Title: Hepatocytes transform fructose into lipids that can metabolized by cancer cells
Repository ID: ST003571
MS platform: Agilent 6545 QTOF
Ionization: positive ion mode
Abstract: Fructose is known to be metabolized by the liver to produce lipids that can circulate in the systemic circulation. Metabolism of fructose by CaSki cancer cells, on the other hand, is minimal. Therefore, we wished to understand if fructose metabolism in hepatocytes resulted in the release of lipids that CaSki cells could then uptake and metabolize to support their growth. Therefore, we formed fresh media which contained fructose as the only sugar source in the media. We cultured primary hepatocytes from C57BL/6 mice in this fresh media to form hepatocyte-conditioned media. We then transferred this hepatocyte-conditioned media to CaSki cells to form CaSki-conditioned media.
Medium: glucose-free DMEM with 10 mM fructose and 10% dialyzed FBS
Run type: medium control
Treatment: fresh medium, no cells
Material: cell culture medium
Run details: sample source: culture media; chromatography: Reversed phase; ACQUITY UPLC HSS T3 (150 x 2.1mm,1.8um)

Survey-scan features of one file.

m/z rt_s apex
288.3 164 2.0e3
369.2 167 1.2e3
456.3 167 9.4e2
219.2 168 2.0e3
280.2 169 2.6e3
374.9 170 2.1e3
327.1 170 2.2e3
748.8 170 1.3e3
924.8 171 1.1e3
572.9 174 1.9e3
352.9 175 3.5e3
515.4 177 8.5e2
449.1 177 7.6e2
631.4 179 7.2e2
587.4 180 9.2e2
609.4 181 7.6e2
587.9 181 7.1e2
487.4 182 1.4e3
501.4 182 2.3e3
515.4 183 1.3e3
565.9 183 7.3e2
543.8 184 7.7e2
565.4 184 1.0e3
521.3 186 1.1e3
543.3 186 1.1e3
521.8 186 9.7e2
334.2 187 6.8e2
980.6 190 9.1e2
1024.6 190 6.9e2
477.3 191 8.7e2
371.3 191 8.7e2
1298.7 191 7.3e2
499.3 193 1.1e3
936.6 193 1.4e3
1100.8 194 9.1e2
892.5 195 1.8e3
924.8 195 1.0e3
924.8 197 1.1e3
848.5 197 1.9e3
286.3 199 1.2e3
206.2 200 6.4e2
804.5 204 1.9e3
760.5 205 2.2e3
284.3 206 8.6e2
761.5 207 9.4e2
716.4 208 1.8e3
748.5 208 8.9e2
726.8 210 1.3e3
704.5 211 1.1e3
550.9 214 2.1e3
672.4 214 1.3e3
660.5 215 1.3e3
515.4 218 2.1e3
748.8 218 1.3e3
628.4 218 1.1e3
616.5 218 2.1e3
501.4 218 1.3e3
529.4 218 1.0e3
296.3 218 7.0e2
314.3 219 2.8e3
902.8 219 6.5e2
315.3 220 7.0e2
516.4 221 6.8e2
584.4 221 7.9e2
286.3 222 1.2e3
268.3 222 1.9e3
284.3 223 6.9e2
748.8 224 1.2e3
572.4 225 2.2e3
529.4 225 8.1e2
528.4 228 2.9e3
484.4 232 3.5e3
544.3 235 8.5e2
485.4 235 8.7e2
440.4 238 3.7e3
520.3 240 1.1e3
396.3 242 2.8e3
379.3 243 1.0e3
371.2 245 8.9e2
335.3 248 1.5e3
352.3 248 1.4e3
291.3 253 1.3e3
330.3 257 1.0e3
232.2 258 2.5e3
284.3 261 6.5e2
810.6 263 6.8e2
369.1 264 1.3e3
529.4 265 1.2e3
515.4 266 7.7e2
766.5 267 9.1e2
372.3 268 6.8e2
722.5 269 1.1e3
496.3 270 1.3e3
644.5 272 6.9e2
369.2 276 1.5e3
578.3 276 1.4e3
678.5 277 1.3e3
489.2 277 1.3e4
591.4 277 1.6e3
600.5 277 8.2e2
491.2 278 8.1e2
792.8 278 7.0e2
573.4 278 7.0e2
562.3 278 6.8e2
576.3 278 1.8e4
506.3 278 3.5e3
748.8 278 1.3e3
369.1 278 8.9e2
679.5 278 7.8e2
533.3 278 7.0e2
249.1 279 1.6e3
490.2 279 4.1e3
590.3 279 4.0e3
551.3 280 6.5e2
634.5 282 1.5e3
946.8 282 9.4e2
356.4 283 8.5e2
748.8 284 1.4e3
556.4 284 1.2e3
590.4 286 1.5e3
283.3 287 8.0e2
996.6 289 6.7e2
468.4 290 1.3e3
546.4 291 1.3e3
283.3 291 8.8e2
512.4 293 1.3e3
952.6 294 8.2e2
496.3 295 8.3e3
502.4 297 1.0e3
908.6 300 1.1e3
458.3 303 7.2e2
864.5 303 1.3e3
748.8 305 1.2e3
424.4 305 1.0e3
282.3 308 5.4e3
820.5 310 1.1e3
312.3 310 6.7e2
776.5 315 8.7e2
321.2 316 1.3e3
748.8 317 1.1e3
281.2 318 1.5e3
748.8 319 1.0e3
522.4 321 1.1e3
732.4 322 7.7e2
293.3 323 7.6e2
283.3 328 1.5e3
570.5 329 1.1e3
614.5 331 8.5e2
328.4 332 7.6e2
283.3 333 1.2e3
282.3 335 6.0e3
526.4 336 1.2e3
321.2 337 1.0e3
748.8 337 9.7e2
468.4 341 6.7e2
748.8 342 1.0e3
482.4 343 1.4e3
314.2 346 6.4e2
283.3 347 1.6e3
321.2 347 1.2e3
748.8 347 1.1e3
748.8 350 9.4e2
438.4 352 8.6e2
283.3 354 1.3e3
748.8 354 1.1e3
356.4 357 1.8e3
394.4 359 6.7e2
310.3 359 8.3e2
328.4 363 8.2e2
283.3 368 1.5e3
441.4 371 7.0e2
748.8 373 9.6e2
336.3 374 1.9e3
748.8 375 9.1e2
748.8 377 1.0e3
770.8 378 1.1e3
358.4 378 7.0e2
283.3 381 1.5e3
748.8 382 9.7e2
576.3 382 2.0e3
590.3 383 1.4e3
433.2 383 9.9e2
748.8 384 1.1e3
792.8 386 8.1e2
968.8 386 7.2e2
352.3 390 8.4e2
283.3 392 1.4e3
570.5 393 7.0e2
526.4 398 7.0e2
748.8 399 1.2e3
792.8 399 7.7e2
283.3 400 1.5e3
482.4 401 8.7e2
283.3 402 1.4e3
748.8 407 1.0e3
411.2 409 9.1e2
283.3 412 1.4e3
498.3 412 6.8e2
748.8 414 1.2e3
748.8 425 1.0e3
792.8 428 7.9e2
748.8 433 9.1e2
682.3 444 1.5e3
675.3 445 1.6e3
752.4 445 1.1e3
710.4 445 8.4e2
738.4 445 1.6e4
654.3 446 7.1e4
724.4 446 3.1e4
637.3 446 3.0e4
659.3 446 6.8e3
681.3 446 3.7e3
918.6 446 6.9e2
234.2 450 3.3e3
283.3 455 1.7e3
748.8 463 8.3e2
283.3 469 1.6e3
440.4 477 3.2e3
748.8 477 9.0e2
440.4 481 1.0e4
396.9 484 1.8e3
354.3 484 9.3e2
441.4 484 8.5e2
248.2 493 6.4e2
270.3 499 8.8e2
748.8 504 9.2e2
667.5 513 8.3e2
748.8 514 9.0e2
792.8 514 7.3e2
283.3 517 1.9e3
645.5 518 7.0e2
623.5 521 6.6e2
601.4 528 6.7e2
748.8 528 6.5e2
326.3 529 7.3e2
579.4 532 8.2e2
248.2 533 1.0e3
487.4 534 1.4e3
748.8 534 7.4e2
175.1 534 7.4e2
408.3 535 3.7e3
228.2 535 2.4e3
430.4 535 1.5e3
250.2 535 7.0e2
211.2 535 6.9e2
226.2 535 6.7e2
424.3 535 9.7e2
554.2 535 6.6e2
473.4 536 5.1e3
193.2 536 9.0e2
371.1 536 6.5e2
557.4 538 7.3e2
792.8 540 8.0e2
535.4 544 9.1e2
792.8 550 8.0e2
748.8 552 6.6e2
250.2 566 7.3e2
408.3 567 2.1e3
474.4 567 1.3e3
430.4 568 1.1e3
228.2 568 1.5e3
424.3 568 7.2e2
418.9 569 1.7e3
211.2 569 6.5e2
473.4 569 3.8e3
487.4 569 1.1e3
748.8 569 6.8e2
221.2 569 6.6e2
748.8 573 6.6e2
792.8 574 8.1e2
262.3 578 7.0e2
792.8 586 7.4e2
724.4 588 6.4e2
654.3 589 7.0e2
748.8 609 7.1e2
792.8 611 8.1e2
280.3 612 1.6e3
256.3 612 2.4e3
282.3 613 1.5e4
262.3 613 2.2e3
408.3 613 8.9e2
770.8 613 8.1e2
616.8 614 1.2e3
430.4 614 1.2e3
748.8 614 6.6e2
563.6 614 6.4e2
284.3 614 4.9e3
304.3 614 2.7e3
594.8 614 1.4e3
257.3 614 7.0e2
747.5 616 7.7e2
283.3 617 1.9e3
792.8 620 7.4e2
725.5 622 1.0e3
726.0 623 7.5e2
703.5 626 1.2e3
704.0 627 9.9e2
681.5 632 1.3e3
682.0 632 1.1e3
310.3 634 6.9e3
792.8 635 6.6e2
660.0 637 1.1e3
659.5 638 1.7e3
637.5 642 1.7e3
638.0 642 1.4e3
792.8 647 6.8e2
615.5 648 1.9e3
616.0 648 1.2e3
616.5 650 8.0e2
593.4 652 1.8e3
593.9 654 1.1e3
310.3 657 2.8e3
792.8 658 6.8e2
571.4 659 1.7e3
571.9 659 1.0e3
468.4 660 6.3e3
298.3 661 1.7e3
276.3 663 9.5e2
336.3 664 4.3e3
549.4 666 1.7e3
549.9 667 1.2e3
628.2 669 1.0e3
792.8 669 7.1e2
630.2 670 6.5e2
629.2 671 6.9e2
527.4 671 1.3e3
527.9 671 8.3e2
505.4 679 9.7e2
505.9 679 7.5e2
992.7 680 7.6e2
283.3 683 1.2e3
948.7 686 9.1e2
638.8 686 9.0e2
483.4 686 7.2e2
276.3 693 7.8e3
904.7 694 9.7e2
413.3 696 1.8e3
458.4 696 8.3e2
478.4 696 1.9e3
391.3 696 1.4e3
860.7 700 1.1e3
816.6 708 1.5e3
393.3 710 7.5e3
388.3 710 7.3e2
371.3 710 7.3e3
259.2 710 7.2e2
458.4 711 2.9e3
409.3 711 8.4e2
472.4 711 7.7e2
773.6 717 7.3e2
660.8 717 7.1e2
772.6 718 1.1e3
728.6 727 1.1e3
1095.1 732 8.6e2
1094.6 732 8.1e2
1094.8 734 8.1e2
684.6 736 9.4e2
417.2 738 7.3e2
1095.3 738 7.1e2
724.4 739 2.7e3
711.4 741 1.1e3
708.4 741 1.1e5
638.3 741 2.3e4
659.3 741 3.3e3
722.4 742 6.4e4
621.3 742 2.2e4
643.3 742 1.6e4
736.4 742 4.0e3
694.4 742 1.2e3
665.3 742 2.8e3
679.4 742 6.9e2
290.3 743 8.0e2
640.5 746 1.0e3
540.4 751 3.3e3
596.5 756 8.2e2
202.9 758 1.2e3
440.9 759 1.6e3
304.3 760 3.1e3
334.3 760 2.3e3
312.3 761 1.0e4
283.3 761 2.2e3
408.3 761 8.5e2
220.9 761 3.1e3
594.8 761 1.0e3
329.2 761 7.5e2
1095.1 761 6.3e2
280.3 762 1.2e3
282.3 762 1.0e4
256.3 762 1.7e3
302.2 763 7.1e2
284.3 763 1.2e3
382.4 765 2.4e3
360.3 765 2.1e4
619.6 766 2.9e3
678.7 766 1.1e3
242.9 768 2.3e3
376.3 768 1.4e3
697.7 768 5.2e3
170.2 768 1.6e3
254.2 768 1.6e3
